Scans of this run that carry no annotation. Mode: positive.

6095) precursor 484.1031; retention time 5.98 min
High, above 33% of base peak: 484.0976. Mid, 8-33%: 114.0951 / 128.0710 / 174.0406 / 184.0696 / 190.0099 / 242.1384 / 337.2109 / 340.2602 / 449.3011 / 467.3176 / 468.1381 / 468.2476. Low, below 8%: 70.0690 / 101.0634 / 133.0922 / 158.0911 / 194.1465 / 210.1390 / 225.1547 / 237.1589 / 241.1532 / 244.2092 / 284.1705 / 323.1901 / 327.1533 / 339.1697 / 348.1361 / 353.2097 / 354.2325 / 357.2806 / 381.1582 / 406.1620 / 422.2718 / 424.0496 / 438.1387.

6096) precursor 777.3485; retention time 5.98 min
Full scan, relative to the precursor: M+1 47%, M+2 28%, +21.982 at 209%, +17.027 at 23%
High, above 33% of base peak: 534.2175 / 605.2661. Mid, 8-33%: 380.1520 / 398.2120 / 484.0945 / 577.2690 / 759.3491. Low, below 8%: 161.0752 / 218.1006 / 226.1173 / 337.1670 / 384.0223 / 420.1289 / 484.3666 / 487.1169 / 558.2938 / 587.2619 / 603.3696 / 604.8582 / 605.4183 / 606.1238 / 609.3144 / 613.7556 / 617.1686 / 618.2862 / 619.4923 / 628.3342 / 629.5747 / 629.6769 / 635.1085 / 648.2723 / 680.1662 / 685.2957 / 693.5016 / 698.2688 / 712.7735.

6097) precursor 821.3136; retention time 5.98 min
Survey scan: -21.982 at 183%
High, above 33% of base peak: 456.1722 / 534.2370 / 577.2589 / 605.2592 / 777.3840 / 804.3270 / 818.7787. Mid, 8-33%: 319.0577 / 398.2007 / 442.1541 / 447.1442 / 592.3162 / 603.1970 / 628.2708 / 635.2608 / 646.3309 / 647.2065 / 648.0504 / 649.1993 / 652.4329 / 653.0864 / 655.3184 / 659.2598 / 666.3326 / 675.1326 / 677.2886 / 682.0256 / 684.3543 / 693.7903 / 700.5023 / 701.1161 / 739.3730 / 741.2887 / 759.3337 / 803.2275 / 803.3430.

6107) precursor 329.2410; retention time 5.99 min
High, above 33% of base peak: 97.0315. Mid, 8-33%: 114.0921 / 194.9992 / 198.1496 / 237.0053. Low, below 8%: 69.0377 / 98.9848 / 170.1509.

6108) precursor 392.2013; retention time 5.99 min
High, above 33% of base peak: 97.0302 / 113.0751 / 187.1097. Mid, 8-33%: 83.0605 / 96.0457 / 125.0704 / 150.0283 / 198.1516 / 329.0624. Low, below 8%: 68.0511 / 69.0353 / 70.0690 / 71.0689 / 72.0830 / 73.0346 / 89.0629 / 95.0594 / 114.0936 / 139.0885 / 147.0772 / 149.0333 / 151.0835 / 156.0499 / 164.9885 / 169.1022 / 170.0794 / 173.0964 / 176.9877 / 180.0896 / 182.1282 / 188.0971 / 190.0681 / 195.0012 / 237.0096 / 311.1627 / 374.1644.

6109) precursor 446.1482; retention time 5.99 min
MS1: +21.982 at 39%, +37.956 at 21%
High, above 33% of base peak: 152.0575. Low, below 8%: 118.0922 / 135.0365 / 187.1116.

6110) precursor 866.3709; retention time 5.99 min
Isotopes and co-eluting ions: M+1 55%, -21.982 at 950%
High, above 33% of base peak: 866.3602. Low, below 8%: 152.0593 / 863.6572.

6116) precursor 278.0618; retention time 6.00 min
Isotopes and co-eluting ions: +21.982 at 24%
High, above 33% of base peak: 95.0634 / 141.0509. Mid, 8-33%: 84.0843 / 112.0225 / 114.0919 / 127.0393 / 129.0508 / 163.0626 / 170.0774 / 211.1422 / 271.1587. Low, below 8%: 46.0652 / 54.0361 / 59.0477 / 61.0118 / 70.9977 / 97.0813 / 115.0320 / 122.0726 / 123.0854 / 128.0677 / 132.0581 / 134.0747 / 136.0934 / 137.0985 / 138.1239 / 139.0354 / 143.0254 / 148.0586 / 153.0467 / 155.0525 / 156.0638 / 167.0688 / 168.0602 / 171.1162 / 242.1075.

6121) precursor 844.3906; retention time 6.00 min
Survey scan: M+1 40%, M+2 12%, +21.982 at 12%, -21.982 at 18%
High, above 33% of base peak: 844.3758.

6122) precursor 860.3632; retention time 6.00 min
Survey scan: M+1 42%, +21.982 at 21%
High, above 33% of base peak: 844.3758 / 860.3556.

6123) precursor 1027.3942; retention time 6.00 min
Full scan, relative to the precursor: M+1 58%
High, above 33% of base peak: 860.3514 / 1027.3832. Low, below 8%: 860.0588 / 860.1907.

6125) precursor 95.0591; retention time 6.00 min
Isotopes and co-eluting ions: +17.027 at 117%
High, above 33% of base peak: 41.0426 / 42.0361 / 54.0381. Mid, 8-33%: 55.0584 / 67.0462 / 68.0603.

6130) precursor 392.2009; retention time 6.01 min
High, above 33% of base peak: 134.0275 / 136.0639 / 187.1095 / 385.0801. Mid, 8-33%: 88.0248 / 96.0470 / 113.0735. Low, below 8%: 59.0607 / 68.0522 / 72.0841 / 83.0617 / 95.0621 / 111.0608 / 114.0574 / 116.0698 / 119.0392 / 125.0750 / 128.0709 / 149.0263 / 169.0947 / 170.0811 / 247.1229 / 250.0764 / 251.0240 / 293.0340 / 374.1694.

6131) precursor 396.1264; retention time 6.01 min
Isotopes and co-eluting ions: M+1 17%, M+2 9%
High, above 33% of base peak: 96.0429 / 101.0633 / 127.0868 / 170.0865 / 187.1114 / 248.1468 / 282.1791 / 378.1158. Mid, 8-33%: 59.0488 / 72.0793 / 113.0676 / 130.0520 / 183.0566 / 184.0771 / 201.0480 / 202.0635 / 214.0456 / 215.0645 / 220.0243 / 244.1409 / 247.1472 / 251.9979 / 257.1052 / 262.1454 / 267.0692 / 268.0967 / 279.1116 / 293.1398 / 323.1317 / 334.2083 / 337.1176 / 350.1760 / 351.1945 / 352.1273 / 379.0920 / 392.1218.

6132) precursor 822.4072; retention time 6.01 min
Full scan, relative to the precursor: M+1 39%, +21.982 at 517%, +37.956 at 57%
High, above 33% of base peak: 666.3138. Mid, 8-33%: 396.1223 / 455.2238 / 579.2655. Low, below 8%: 805.3787 / 819.8397.

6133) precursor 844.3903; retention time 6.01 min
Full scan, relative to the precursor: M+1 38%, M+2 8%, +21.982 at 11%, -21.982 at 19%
High, above 33% of base peak: 822.3927.

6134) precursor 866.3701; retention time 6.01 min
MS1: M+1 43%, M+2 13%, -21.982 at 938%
High, above 33% of base peak: 844.3758.

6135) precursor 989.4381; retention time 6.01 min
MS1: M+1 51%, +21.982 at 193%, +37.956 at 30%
High, above 33% of base peak: 486.2143 / 504.2262. Mid, 8-33%: 211.1055 / 276.1193 / 732.3201 / 866.3551 / 989.4361. Low, below 8%: 229.1234 / 247.1163 / 258.1089 / 743.3018 / 866.4626 / 971.4135.

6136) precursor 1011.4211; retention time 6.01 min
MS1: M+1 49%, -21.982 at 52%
High, above 33% of base peak: 486.2205 / 504.2293 / 732.3201. Mid, 8-33%: 211.1136 / 344.1644 / 520.2104 / 881.4221 / 989.4229.

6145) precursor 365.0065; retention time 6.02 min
High, above 33% of base peak: 249.0020 / 347.0930. Mid, 8-33%: 60.0834 / 62.9857 / 70.0654 / 84.0856 / 89.0071 / 100.0768 / 105.0028 / 111.0549 / 114.0949 / 116.9936 / 118.0905 / 118.9733 / 127.0583 / 136.0524 / 137.0952 / 138.0677 / 140.0130 / 141.0509 / 144.9900 / 160.9876 / 163.0859 / 178.9991 / 184.0828 / 185.0507 / 188.0988 / 191.0922 / 203.0535 / 206.9851 / 213.1214 / 221.0009 / 230.1050 / 244.1233 / 263.0130 / 284.2934.

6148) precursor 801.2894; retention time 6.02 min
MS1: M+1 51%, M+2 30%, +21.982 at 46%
High, above 33% of base peak: 213.1194 / 362.0934 / 389.2082 / 407.1109 / 407.2130 / 757.2819 / 766.3113 / 783.3462 / 798.8557. Mid, 8-33%: 70.0677 / 262.1272 / 266.1812 / 272.0573 / 288.1090 / 590.1766 / 596.2654 / 597.2438 / 598.2917 / 603.0997 / 608.6133 / 609.7405 / 616.9899 / 620.0899 / 629.1933 / 632.2602 / 643.3185 / 651.2088 / 661.4944 / 668.9826 / 676.2022 / 678.0891 / 680.9280 / 685.3613 / 704.2072 / 711.3365 / 714.2367.

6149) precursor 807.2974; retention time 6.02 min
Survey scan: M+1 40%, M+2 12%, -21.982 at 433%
High, above 33% of base peak: 807.2941. Mid, 8-33%: 801.2643. Low, below 8%: 184.0675 / 386.1480 / 412.1164 / 430.1449 / 487.1629 / 546.2200 / 550.2671 / 584.2140 / 592.1788 / 602.2200 / 633.2004 / 654.4619 / 655.4760 / 661.1692 / 672.4874 / 673.2528 / 673.4971 / 695.5748 / 706.9694 / 710.2988 / 719.3798 / 724.8667 / 725.3283 / 733.8649 / 734.3828 / 747.1495 / 789.2767 / 795.2770 / 796.2523 / 800.2980 / 800.8666 / 801.0695 / 801.4116 / 804.8005.

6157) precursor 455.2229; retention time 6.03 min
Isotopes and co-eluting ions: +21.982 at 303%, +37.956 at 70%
High, above 33% of base peak: 385.0801. Mid, 8-33%: 136.0639. Low, below 8%: 134.0324 / 340.1639 / 437.3356.

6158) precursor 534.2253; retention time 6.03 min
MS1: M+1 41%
High, above 33% of base peak: 534.2202. Mid, 8-33%: 455.3408. Low, below 8%: 86.0934 / 111.0519 / 127.0614 / 155.0385 / 172.1122 / 180.0950 / 181.0770 / 199.0743 / 202.0675 / 210.1470 / 226.1234 / 239.0886 / 243.1078 / 244.1584 / 257.1075 / 258.1157 / 269.1354 / 274.1753 / 283.1312 / 318.0968 / 319.0926 / 330.0110 / 340.1639 / 341.1833 / 364.9872 / 386.9714 / 387.2230 / 411.2155 / 437.1799 / 437.3474 / 438.2971 / 455.1548 / 516.2341 / 517.1732.

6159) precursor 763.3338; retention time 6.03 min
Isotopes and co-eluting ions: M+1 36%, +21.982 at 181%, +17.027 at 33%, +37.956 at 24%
High, above 33% of base peak: 384.1844 / 534.2104 / 591.2456 / 763.3228. Mid, 8-33%: 380.1543 / 441.2086 / 563.2616 / 595.2604 / 745.3107. Low, below 8%: 173.0962 / 352.1590 / 423.1930 / 506.2319 / 516.2150 / 573.2374 / 688.2928.

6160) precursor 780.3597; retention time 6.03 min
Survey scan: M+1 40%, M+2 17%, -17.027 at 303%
High, above 33% of base peak: 591.2422 / 763.3305. Mid, 8-33%: 384.1844 / 441.1938 / 534.2202 / 563.2616 / 745.3145. Low, below 8%: 173.0925 / 230.1178 / 380.1598 / 506.2288 / 516.2021 / 547.2189 / 573.2474 / 589.4087 / 595.2776 / 717.3158 / 762.2787 / 763.7615.

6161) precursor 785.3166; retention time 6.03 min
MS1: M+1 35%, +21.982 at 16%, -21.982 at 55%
High, above 33% of base peak: 785.3101. Low, below 8%: 591.2422 / 763.3422.

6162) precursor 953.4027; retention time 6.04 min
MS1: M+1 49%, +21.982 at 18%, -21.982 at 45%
High, above 33% of base peak: 785.3061. Mid, 8-33%: 953.3959.

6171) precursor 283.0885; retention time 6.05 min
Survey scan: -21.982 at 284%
High, above 33% of base peak: 60.0823 / 69.0376 / 70.0689 / 73.0285 / 84.0803 / 100.0781 / 110.0722 / 111.0548 / 114.9626 / 117.0574 / 122.0725 / 123.0947 / 126.0591 / 127.0328 / 128.0803 / 129.0587 / 133.0401 / 137.0754 / 139.0883 / 140.0728 / 152.0296 / 154.0531 / 170.0480 / 179.0065 / 180.0685 / 193.1391 / 194.1247 / 205.1332 / 206.0621 / 207.0375 / 222.1387 / 237.0871 / 239.0645 / 247.1493 / 250.9837 / 265.0885.

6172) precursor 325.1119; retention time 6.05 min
High, above 33% of base peak: 57.0308 / 70.0665 / 72.0840 / 84.0481 / 85.0482 / 87.0479 / 110.0560 / 111.0489 / 113.0346 / 115.0334 / 126.0370 / 136.0457 / 138.1304 / 143.9866 / 156.0268 / 161.0927 / 164.9918 / 169.0708 / 170.0663 / 172.1010 / 179.0460 / 180.1345 / 181.1393 / 186.0728 / 197.1595 / 198.1512 / 204.0739 / 209.0563 / 210.1285 / 217.0514 / 220.0200 / 221.0780 / 227.0752 / 254.1281 / 267.0162 / 307.1767.

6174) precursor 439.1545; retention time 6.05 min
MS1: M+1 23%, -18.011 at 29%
High, above 33% of base peak: 385.0798. Mid, 8-33%: 126.0575 / 134.0290 / 136.0605 / 218.0650. Low, below 8%: 88.0247 / 138.0528 / 168.0692 / 186.0747 / 200.0568 / 204.0819.

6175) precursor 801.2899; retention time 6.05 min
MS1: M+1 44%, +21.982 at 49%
High, above 33% of base peak: 126.0606 / 138.0495 / 200.0528 / 218.0629 / 421.2206 / 439.2594 / 545.2347 / 548.2018 / 562.1478 / 564.2422 / 569.1262 / 575.1564 / 594.2354 / 611.2157 / 633.2071 / 634.0383 / 639.1511 / 658.2849 / 659.4319 / 661.7723 / 663.9033 / 670.7607 / 672.3339 / 674.9489 / 676.1871 / 681.0082 / 681.2026 / 718.8027 / 721.2764 / 753.9246 / 758.3336 / 763.0466 / 764.8605 / 766.2213 / 783.2513 / 798.8074.

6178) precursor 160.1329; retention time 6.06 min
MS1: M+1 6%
High, above 33% of base peak: 55.0573 / 60.0834. Mid, 8-33%: 59.0509 / 83.0514 / 101.0618. Low, below 8%: 43.0203 / 44.0523 / 45.0597 / 58.0670 / 160.1364.

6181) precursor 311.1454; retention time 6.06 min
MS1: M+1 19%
High, above 33% of base peak: 206.0943 / 252.0959. Mid, 8-33%: 70.0701 / 71.0711 / 135.0608 / 163.0535 / 213.1213 / 214.1277 / 234.0890. Low, below 8%: 46.0680 / 84.0842 / 88.1131 / 93.0654 / 96.0456 / 97.0286 / 98.0334 / 99.0503 / 100.1147 / 101.0632 / 104.9754 / 110.0766 / 117.0787 / 140.0429 / 141.0508 / 148.9970 / 162.0645 / 166.1599 / 167.0850 / 170.1579 / 179.0874 / 180.0836 / 181.0693 / 183.1192 / 205.0708 / 208.1085 / 223.9751.

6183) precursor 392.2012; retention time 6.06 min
High, above 33% of base peak: 187.1074. Mid, 8-33%: 96.0483 / 113.0735 / 392.2050. Low, below 8%: 68.0545 / 71.0640 / 72.0447 / 83.0591 / 84.0803 / 85.0314 / 95.0689 / 100.0753 / 101.0618 / 109.0807 / 114.0979 / 118.0889 / 125.0702 / 128.0724 / 130.0856 / 140.0728 / 149.0262 / 169.0964 / 170.0828 / 188.0929 / 240.1260 / 257.1569 / 321.1339 / 374.1801 / 375.1702.

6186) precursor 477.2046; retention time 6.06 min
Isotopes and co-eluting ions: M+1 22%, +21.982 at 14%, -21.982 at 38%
High, above 33% of base peak: 477.2019. Mid, 8-33%: 380.1568. Low, below 8%: 84.0791 / 114.0919 / 170.0681 / 173.0943 / 196.1367 / 197.1259 / 202.1033 / 212.0988 / 219.1100 / 224.0908 / 233.1268 / 251.1084 / 263.1086 / 267.1609 / 275.0833 / 291.1029 / 297.1108 / 309.1131 / 316.1571 / 324.2085 / 325.2061 / 332.1510 / 334.1439 / 340.1585 / 344.1042 / 348.1696 / 356.1997 / 358.0640 / 360.2211 / 362.1413 / 363.1529 / 374.2372 / 459.1296 / 459.2711.

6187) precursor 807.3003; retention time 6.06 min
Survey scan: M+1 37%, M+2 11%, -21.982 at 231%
High, above 33% of base peak: 386.1478 / 477.1958. Mid, 8-33%: 181.0636 / 277.1429 / 334.1542 / 380.1541 / 430.1475 / 573.2404 / 789.3472. Low, below 8%: 170.0809 / 360.2344 / 368.1320 / 477.3216 / 586.1955 / 589.2377 / 591.2042 / 592.1544 / 594.8281 / 618.0755 / 628.2803 / 631.7651 / 633.2283 / 640.1462 / 642.3311 / 647.1124 / 661.3169 / 664.2292 / 672.2864 / 672.4359 / 673.4456 / 675.5369 / 688.3365 / 690.3510 / 733.8644 / 734.3556 / 789.2446.

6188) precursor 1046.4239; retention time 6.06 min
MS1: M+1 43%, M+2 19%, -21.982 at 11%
High, above 33% of base peak: 1046.4102. Mid, 8-33%: 807.2776. Low, below 8%: 368.1563 / 386.1560 / 724.8738 / 733.8721 / 801.4189 / 803.3615 / 806.2159 / 806.7905 / 807.1059 / 807.3973 / 807.6968 / 807.9365 / 808.1482 / 808.2921 / 808.6396 / 810.1149 / 817.8406 / 827.5990 / 827.7405 / 830.6013 / 832.6276 / 834.5223 / 863.2510 / 876.4971 / 877.2170 / 887.3055 / 889.5800 / 896.9761 / 906.8346 / 967.1865 / 968.9661 / 985.1436 / 1002.5360 / 1002.9721.

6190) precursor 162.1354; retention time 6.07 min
High, above 33% of base peak: 43.0231 / 60.0834 / 85.0327 / 102.0956 / 103.0449. Mid, 8-33%: 41.0426 / 45.0635 / 55.0593 / 56.0639 / 57.0371 / 58.0701 / 59.0768 / 100.0823. Low, below 8%: 42.0343 / 44.0551 / 46.0623 / 59.9060 / 61.0897 / 67.0611 / 68.0533 / 69.0375 / 70.0677 / 71.0521 / 72.0864 / 73.0669 / 75.0733 / 81.0365 / 83.0514 / 84.0597 / 86.0686 / 98.0626 / 111.0459 / 116.1166 / 134.0713 / 144.1079.

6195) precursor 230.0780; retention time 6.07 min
High, above 33% of base peak: 58.0680. Mid, 8-33%: 44.0523 / 69.0597 / 84.0494 / 85.0690 / 127.0344 / 211.1420. Low, below 8%: 43.0452 / 55.0593 / 56.0491 / 60.0834 / 70.0677 / 72.0828 / 73.0741 / 83.0885 / 86.0686 / 96.0799 / 97.0673 / 98.0946 / 99.0810 / 100.0809 / 101.0759 / 107.0822 / 110.0603 / 111.0429 / 112.0492 / 113.0600 / 114.0903 / 121.0004 / 121.1040 / 123.0962 / 125.0827 / 128.0707 / 152.0798 / 188.1083 / 212.1049.

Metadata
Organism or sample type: Haliotis discus hannai
Acquired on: ABI Sciex 5600 TripleTOF
Study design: Juvenile Pacific abalone were acclimated at 10 °C or 30 °C for 62 days, then exposed to acute 31 °C heat stress. Hepatopancreas metabolomes were compared before and after heat exposure to study metabolic adaptation to heat.
Method: positive ion mode, HILIC
Acclimation: 30 °C for 62 days
Material: hepatopancreas
Treatment: 31 °C acute heat for 3 hours
Run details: heat exposure: group H exposure to 31°C for 3hours
Dataset: Metabolomics Adaptation of Juvenile Pacific Abalone Haliotis discus hannai to Heat Stress
